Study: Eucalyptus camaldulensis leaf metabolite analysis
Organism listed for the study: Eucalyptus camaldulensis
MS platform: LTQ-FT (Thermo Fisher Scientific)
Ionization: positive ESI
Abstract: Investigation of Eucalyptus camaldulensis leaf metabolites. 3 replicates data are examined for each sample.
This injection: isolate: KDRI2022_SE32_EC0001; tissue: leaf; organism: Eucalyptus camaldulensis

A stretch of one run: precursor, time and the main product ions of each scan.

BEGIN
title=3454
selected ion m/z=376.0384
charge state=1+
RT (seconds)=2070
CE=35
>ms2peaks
307.9625|100
END

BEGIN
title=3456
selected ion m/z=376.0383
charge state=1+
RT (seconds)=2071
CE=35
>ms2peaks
307.9482|100
END

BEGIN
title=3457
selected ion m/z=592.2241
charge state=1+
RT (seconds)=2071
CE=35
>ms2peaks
369.1752|30
370.1859|8
381.3083|24
389.0407|8
409.0850|28
411.3184|23
425.9687|8
429.3299|42
430.1518|23
431.3322|10
460.3561|8
471.4929|8
472.7576|8
516.8683|11
517.7191|8
531.3391|8
533.3617|12
535.2179|10
548.2610|18
549.4241|8
555.3110|21
557.2695|13
561.4121|16
562.1612|12
563.4520|15
573.4325|100
574.3688|41
575.2703|38
END

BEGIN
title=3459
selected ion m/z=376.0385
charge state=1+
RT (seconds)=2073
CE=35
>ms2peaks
307.9623|100
END

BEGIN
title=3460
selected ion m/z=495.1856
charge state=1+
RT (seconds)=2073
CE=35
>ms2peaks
257.1653|9
261.0734|58
262.1141|2
275.1398|64
276.2204|2
315.1207|6
333.1350|100
334.1940|7
369.2238|4
375.1847|11
376.2419|1
405.2790|2
407.3387|2
423.1585|32
424.1028|2
449.3176|3
477.2094|2
486.1536|1
END

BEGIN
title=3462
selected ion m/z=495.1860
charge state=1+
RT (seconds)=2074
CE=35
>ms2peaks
171.0302|1
243.0564|1
257.1585|10
261.1015|54
262.2043|3
275.1428|65
276.1042|3
315.1835|4
333.1673|100
334.2239|8
369.1716|2
375.1271|13
405.2222|1
423.1441|32
424.1763|1
449.1927|2
477.2862|1
END

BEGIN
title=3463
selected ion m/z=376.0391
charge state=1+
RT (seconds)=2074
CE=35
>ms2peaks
307.9560|100
END

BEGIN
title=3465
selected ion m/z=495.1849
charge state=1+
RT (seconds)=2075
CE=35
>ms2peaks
257.1725|10
261.0948|44
262.0938|2
275.1066|60
276.2560|2
315.1814|4
333.1675|100
334.2282|5
375.1862|11
376.2419|2
405.3138|2
407.3525|1
423.1902|29
424.2163|3
449.2185|1
477.2709|1
END

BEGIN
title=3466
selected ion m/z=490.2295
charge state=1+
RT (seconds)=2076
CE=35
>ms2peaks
228.2222|8
256.2092|100
273.1815|13
314.3288|19
316.9697|9
326.1989|9
327.3116|18
328.3859|25
333.2964|16
335.2192|35
336.1707|43
337.1823|16
338.1589|11
346.2065|9
351.2307|18
351.9911|8
353.0757|12
357.2173|11
358.3158|67
373.4026|16
428.2126|40
444.1070|10
446.2326|11
447.4829|10
460.1398|11
461.1596|9
472.1281|71
476.2422|10
END

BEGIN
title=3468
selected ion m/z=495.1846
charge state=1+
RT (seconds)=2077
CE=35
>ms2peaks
243.1847|1
257.1489|10
261.0912|45
262.1897|3
275.1312|61
276.1053|2
315.1648|5
333.1646|100
334.2578|5
375.1328|10
405.2263|1
423.1599|33
424.1598|2
END

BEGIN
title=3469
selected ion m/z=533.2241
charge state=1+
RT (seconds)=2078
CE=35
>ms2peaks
193.1045|3
203.0979|2
216.9888|1
221.2040|16
239.1671|100
247.2670|2
271.2664|1
317.0641|1
335.1155|2
347.0054|3
353.4109|2
365.1862|83
366.1627|2
371.2194|10
386.1672|4
387.1337|1
401.0115|24
403.0585|1
433.4349|1
442.9099|2
459.0659|1
489.2767|2
497.1290|1
503.0826|4
515.1913|5
518.2379|1
END

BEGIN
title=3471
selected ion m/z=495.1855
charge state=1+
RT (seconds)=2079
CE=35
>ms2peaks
243.1167|1
257.0470|12
261.1885|51
262.1169|2
275.1414|65
276.2712|2
315.1750|4
333.1538|100
334.2691|7
375.2427|11
376.2753|1
405.2344|2
407.2508|2
423.1513|32
424.1269|3
END

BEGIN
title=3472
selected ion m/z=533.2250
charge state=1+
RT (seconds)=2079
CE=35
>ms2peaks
176.9875|2
203.1224|1
205.8956|1
221.2626|16
233.1666|1
239.1760|100
245.2140|1
247.1184|2
317.2396|1
347.1241|7
365.1340|35
371.0649|8
382.9887|1
391.0804|3
400.9466|19
413.5056|1
430.4437|1
473.2614|2
487.1406|1
489.1467|3
494.1866|2
503.3284|2
515.3915|9
517.4973|1
END

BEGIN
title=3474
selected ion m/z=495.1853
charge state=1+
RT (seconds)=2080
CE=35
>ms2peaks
243.1777|2
257.1299|12
261.1739|46
262.1732|3
275.1341|58
276.2248|1
315.2414|4
333.1785|100
334.2119|6
375.1793|11
376.2326|1
405.1945|2
423.1209|35
424.1148|2
477.1483|1
END

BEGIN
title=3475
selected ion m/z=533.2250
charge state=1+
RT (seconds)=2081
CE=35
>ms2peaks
151.1537|1
161.0320|1
179.1131|2
203.1251|1
217.0770|1
221.1933|14
239.2341|100
279.2467|3
317.1387|1
335.3102|1
347.1765|6
349.2971|1
351.1656|1
353.2042|2
365.1526|25
367.2994|2
371.1862|8
373.1910|1
376.2253|1
383.0658|1
391.1906|10
401.0632|17
406.1118|1
412.7598|1
473.9268|1
489.4089|1
503.2131|1
515.3211|6
END

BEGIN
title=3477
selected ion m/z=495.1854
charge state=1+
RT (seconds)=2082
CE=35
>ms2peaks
243.1779|1
257.2051|11
261.1403|45
262.2129|2
275.1489|56
276.2679|3
315.1867|4
333.1411|100
334.2638|5
375.1874|11
376.2970|1
405.2498|2
407.1216|2
423.1493|29
424.2214|2
449.2738|1
END

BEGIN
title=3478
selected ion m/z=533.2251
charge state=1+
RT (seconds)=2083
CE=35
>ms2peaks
179.2280|1
193.2235|4
221.1395|26
239.2072|100
279.1177|3
309.2916|1
347.2154|16
353.3242|2
355.2711|1
365.2053|29
366.1605|2
367.1501|4
369.2345|2
371.2935|10
385.7285|2
387.3045|2
391.1718|11
401.0846|24
423.3506|2
445.0252|2
452.5035|2
471.3408|1
473.2327|2
485.0670|2
487.0494|6
488.0162|1
503.4439|2
515.3618|8
END

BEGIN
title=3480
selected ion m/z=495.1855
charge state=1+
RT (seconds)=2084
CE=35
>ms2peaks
243.1370|2
257.1801|11
261.1065|51
262.1507|3
275.1845|63
276.1789|2
315.1525|4
333.1750|100
334.1543|6
375.1348|10
405.1933|2
407.1322|1
409.2305|2
423.1389|28
424.2588|3
449.2660|1
END

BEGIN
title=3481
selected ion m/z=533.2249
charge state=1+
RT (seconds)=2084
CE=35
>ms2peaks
221.1142|22
239.2091|100
279.2177|8
317.2690|9
335.1913|6
347.0746|71
351.2447|6
353.2690|10
365.1432|51
366.4499|4
371.2562|25
383.2044|5
391.2096|38
395.1841|4
401.1458|24
423.2461|7
431.1379|4
440.7087|7
459.3077|6
471.2828|13
472.5073|5
487.0162|9
489.4013|18
497.2772|4
503.4405|5
504.8812|5
515.2023|26
517.8391|5
END

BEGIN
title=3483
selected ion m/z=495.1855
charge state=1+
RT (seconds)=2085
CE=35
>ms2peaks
171.1393|1
257.1212|13
261.0920|53
262.2659|2
275.1756|68
276.2346|3
315.1833|6
333.2379|100
334.2389|6
375.1414|14
405.3003|1
407.1480|1
409.1342|4
423.0951|37
424.1517|2
449.3022|4
477.3118|1
END

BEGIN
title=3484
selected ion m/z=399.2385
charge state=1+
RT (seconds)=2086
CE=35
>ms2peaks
163.1364|2
201.1940|3
219.1487|100
237.2225|3
381.3172|1
END

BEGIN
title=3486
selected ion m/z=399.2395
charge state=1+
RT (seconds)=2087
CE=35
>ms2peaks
137.1668|1
163.0922|2
201.1652|3
219.1618|100
237.1917|2
381.2782|1
END

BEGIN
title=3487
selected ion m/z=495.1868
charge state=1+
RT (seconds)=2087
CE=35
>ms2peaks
243.0349|2
257.1892|10
261.1092|49
262.1449|2
275.1703|73
276.2018|2
315.2370|5
333.1920|100
334.3027|7
347.2016|2
375.2334|12
407.2760|1
409.2997|3
423.1327|40
424.1678|3
449.2934|3
477.2791|2
END

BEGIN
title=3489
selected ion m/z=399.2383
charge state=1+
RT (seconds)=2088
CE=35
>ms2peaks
135.1130|5
163.0641|1
201.2476|3
219.1873|100
237.2197|2
381.1936|2
END

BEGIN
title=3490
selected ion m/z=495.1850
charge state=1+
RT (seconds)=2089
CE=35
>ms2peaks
243.2348|1
257.0945|9
261.1790|44
262.1611|2
275.1574|70
276.1797|2
315.1271|3
333.1545|100
334.2563|7
347.2244|2
375.1661|10
405.1082|1
407.2224|2
409.3098|1
423.1672|54
424.2160|3
449.2894|2
469.8170|2
477.3407|2
END

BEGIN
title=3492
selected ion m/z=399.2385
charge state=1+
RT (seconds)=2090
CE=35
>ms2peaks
135.1352|4
137.0944|1
163.1349|2
201.1470|4
219.1549|100
237.2634|2
381.2329|2
END

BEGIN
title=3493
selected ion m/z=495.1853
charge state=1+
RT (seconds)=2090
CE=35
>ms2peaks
171.0442|1
243.1091|1
257.1996|8
261.0971|38
262.0791|2
275.1615|71
276.2529|2
315.2100|3
333.1620|100
334.2308|6
347.2630|3
375.2146|9
407.1853|1
423.1746|58
424.1628|4
449.2376|1
469.8072|1
477.2704|1
END

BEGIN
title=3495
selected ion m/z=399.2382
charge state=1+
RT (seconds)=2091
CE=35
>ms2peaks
135.1754|4
137.0980|1
163.1852|2
201.2271|3
219.1459|100
237.2447|2
381.1873|2
END

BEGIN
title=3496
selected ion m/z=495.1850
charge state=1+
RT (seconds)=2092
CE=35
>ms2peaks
243.1520|1
257.1170|6
261.1552|35
262.2881|1
275.1318|76
276.2296|3
315.2272|3
333.1507|100
334.2789|7
347.3310|6
369.3159|1
375.1694|7
405.0179|2
407.2697|2
423.1302|64
424.1656|5
469.9204|2
477.3352|1
END

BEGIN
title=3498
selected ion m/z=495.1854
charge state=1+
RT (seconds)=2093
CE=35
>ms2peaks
243.1623|1
257.1799|5
261.0797|36
262.0828|2
275.1305|78
276.2078|3
315.2234|3
333.1555|100
334.1937|7
347.2588|5
369.2143|2
375.1664|7
405.2245|1
407.2330|2
423.1295|59
424.2514|4
449.0951|2
477.1958|1
END

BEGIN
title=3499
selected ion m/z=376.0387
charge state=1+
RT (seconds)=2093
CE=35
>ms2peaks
307.9780|100
END

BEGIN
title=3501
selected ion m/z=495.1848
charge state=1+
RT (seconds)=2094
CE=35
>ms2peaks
243.1540|1
257.1403|6
261.1019|36
262.1347|2
275.1532|75
276.2069|3
315.1724|2
333.1642|100
334.2349|6
347.2487|8
367.1376|1
369.1812|3
375.1873|7
407.1274|1
423.1576|59
424.0902|5
449.3154|2
477.0915|2
END

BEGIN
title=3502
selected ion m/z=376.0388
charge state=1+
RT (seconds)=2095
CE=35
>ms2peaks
307.9782|100
END

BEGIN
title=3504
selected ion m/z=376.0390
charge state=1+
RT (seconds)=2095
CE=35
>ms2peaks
307.9682|100
END

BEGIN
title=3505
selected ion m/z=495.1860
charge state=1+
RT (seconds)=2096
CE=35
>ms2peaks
243.1303|1
257.1736|6
261.0851|38
262.1918|3
275.1394|77
276.2150|4
315.2168|3
333.1317|100
334.1926|8
347.1862|17
367.2047|4
369.2206|12
375.2792|5
407.3084|1
423.1180|70
424.1711|6
449.2529|5
477.2784|3
485.6660|1
END

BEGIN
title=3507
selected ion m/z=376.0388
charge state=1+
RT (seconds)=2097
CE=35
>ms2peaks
307.9421|100
END

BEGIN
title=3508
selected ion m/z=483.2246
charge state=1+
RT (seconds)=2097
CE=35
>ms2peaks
197.1402|6
221.0702|10
245.0802|25
259.1815|13
263.1702|10
269.0577|8
277.2079|57
281.0772|4
301.2076|13
311.3149|7
315.1423|3
317.1074|21
321.2827|5
329.0071|4
331.1429|6
343.2057|3
361.0978|4
369.2420|7
379.2085|3
397.2265|3
411.0681|5
421.1862|8
423.2373|4
425.2244|52
429.0590|13
439.2206|13
447.1696|21
465.1092|100
END

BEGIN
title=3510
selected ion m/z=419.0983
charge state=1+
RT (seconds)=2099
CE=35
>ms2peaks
287.0944|100
END

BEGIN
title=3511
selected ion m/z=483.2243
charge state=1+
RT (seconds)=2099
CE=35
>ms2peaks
197.2466|3
221.1750|6
235.2279|5
245.2109|9
251.1058|2
259.1778|22
263.1137|3
269.0819|2
277.2241|71
281.2320|2
301.1521|12
311.1871|4
317.2019|9
321.2798|3
325.2531|3
331.1727|2
343.2604|4
369.2471|5
379.2287|2
397.2367|6
403.2803|6
411.1597|4
421.2726|10
425.2868|23
429.0303|6
439.2343|16
447.1547|19
465.1284|100
END

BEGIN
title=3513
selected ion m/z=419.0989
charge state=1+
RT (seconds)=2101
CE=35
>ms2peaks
287.0998|100
383.0984|1
END

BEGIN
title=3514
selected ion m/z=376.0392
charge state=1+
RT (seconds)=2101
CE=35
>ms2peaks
307.9623|100
END

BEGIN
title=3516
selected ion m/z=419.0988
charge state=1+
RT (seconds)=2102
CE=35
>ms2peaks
287.0938|100
383.1680|1
401.0736|1
END

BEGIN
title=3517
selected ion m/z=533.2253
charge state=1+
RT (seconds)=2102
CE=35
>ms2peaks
183.1834|7
221.1319|2
239.1229|100
275.1980|2
317.2647|2
329.2585|2
335.0342|2
351.1911|12
352.0399|2
353.2689|2
357.3173|2
361.2401|3
363.1929|2
366.8414|3
369.1425|3
370.3686|3
371.2250|8
372.2708|2
391.2111|2
395.2767|3
401.1115|18
471.2536|8
473.2929|3
487.2725|4
489.3311|8
503.1063|3
515.2153|27
516.1461|2
END

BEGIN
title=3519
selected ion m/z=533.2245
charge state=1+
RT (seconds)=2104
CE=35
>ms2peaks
178.9951|1
183.1212|8
205.0182|1
217.2676|2
221.2190|2
239.1277|100
335.3232|2
347.2485|2
351.1525|5
353.0607|2
365.1865|3
367.3956|1
371.3124|6
391.0745|2
400.9979|15
413.2858|2
415.1079|1
441.4226|1
469.2718|1
471.2639|11
472.2244|3
473.2319|6
475.4279|1
487.2885|2
489.2078|4
497.2823|1
515.2703|26
516.2277|3
END

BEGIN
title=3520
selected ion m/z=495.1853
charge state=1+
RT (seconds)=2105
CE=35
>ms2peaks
257.1132|8
261.0985|45
262.1981|2
275.1485|100
276.2011|4
315.0994|2
333.1890|90
334.1231|5
347.2132|1
375.1932|7
423.1549|49
424.2623|2
425.3029|1
429.1664|2
477.2596|1
END

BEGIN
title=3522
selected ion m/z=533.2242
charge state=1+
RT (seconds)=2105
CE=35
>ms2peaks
204.9735|3
239.1245|100
317.2343|3
347.3442|3
349.2950|6
351.2317|15
363.2690|3
365.2007|17
367.0155|4
371.3037|15
381.1613|3
387.1701|3
391.2733|3
397.3810|3
400.9626|14
407.2280|3
412.8587|4
461.2130|3
469.3522|12
470.6952|7
471.3239|63
472.4267|9
473.3425|40
487.8532|3
489.3198|16
490.2623|3
497.1281|3
515.1602|65
END

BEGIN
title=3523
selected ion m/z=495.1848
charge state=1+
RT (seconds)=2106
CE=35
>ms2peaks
257.1577|6
261.0857|45
262.2657|2
275.1413|100
276.2161|4
315.2251|2
333.1724|87
334.2490|5
375.2531|7
423.1447|53
424.2326|4
477.3147|2
END

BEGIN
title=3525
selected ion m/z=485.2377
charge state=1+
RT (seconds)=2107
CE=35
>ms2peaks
157.0523|72
199.1525|8
227.1190|3
229.2340|2
234.1886|3
265.1859|2
299.1646|3
301.2240|50
302.2012|6
317.2102|13
319.2800|11
320.2938|3
323.2492|2
325.0023|3
332.9873|4
351.1373|64
352.2213|2
369.1442|4
399.1737|100
400.1529|8
426.6613|4
427.3302|21
439.2686|2
457.2504|4
466.1869|5
467.2330|50
468.3911|8
470.6685|3
END

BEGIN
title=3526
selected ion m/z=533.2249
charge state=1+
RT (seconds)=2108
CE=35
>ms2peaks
183.1732|4
239.1202|35
316.9938|3
319.3022|3
333.0576|3
351.2282|10
353.3945|5
363.1211|2
365.1870|72
366.2059|8
367.2656|2
369.1975|16
371.3831|7
381.2456|3
391.1732|4
401.1616|12
405.2878|3
413.1602|9
466.9429|7
469.3571|12
470.2656|6
471.2802|66
473.1582|33
487.3675|3
488.9974|2
506.8089|3
515.1813|100
516.0554|5
END

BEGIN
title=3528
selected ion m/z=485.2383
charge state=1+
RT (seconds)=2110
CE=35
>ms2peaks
157.1855|56
198.9937|4
209.2128|2
229.1179|3
301.2250|45
302.2885|2
315.2920|2
317.3229|3
319.1804|10
321.2687|2
330.7816|2
351.1438|47
352.2496|8
369.2298|4
394.8722|2
399.2108|100
400.3058|12
404.1383|3
405.3605|2
412.1650|2
417.0420|2
426.3789|2
427.3658|8
428.2380|5
439.2482|3
455.1532|2
467.1806|48
468.1651|8
END

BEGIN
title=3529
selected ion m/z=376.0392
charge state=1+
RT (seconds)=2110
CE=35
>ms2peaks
307.9944|100
END
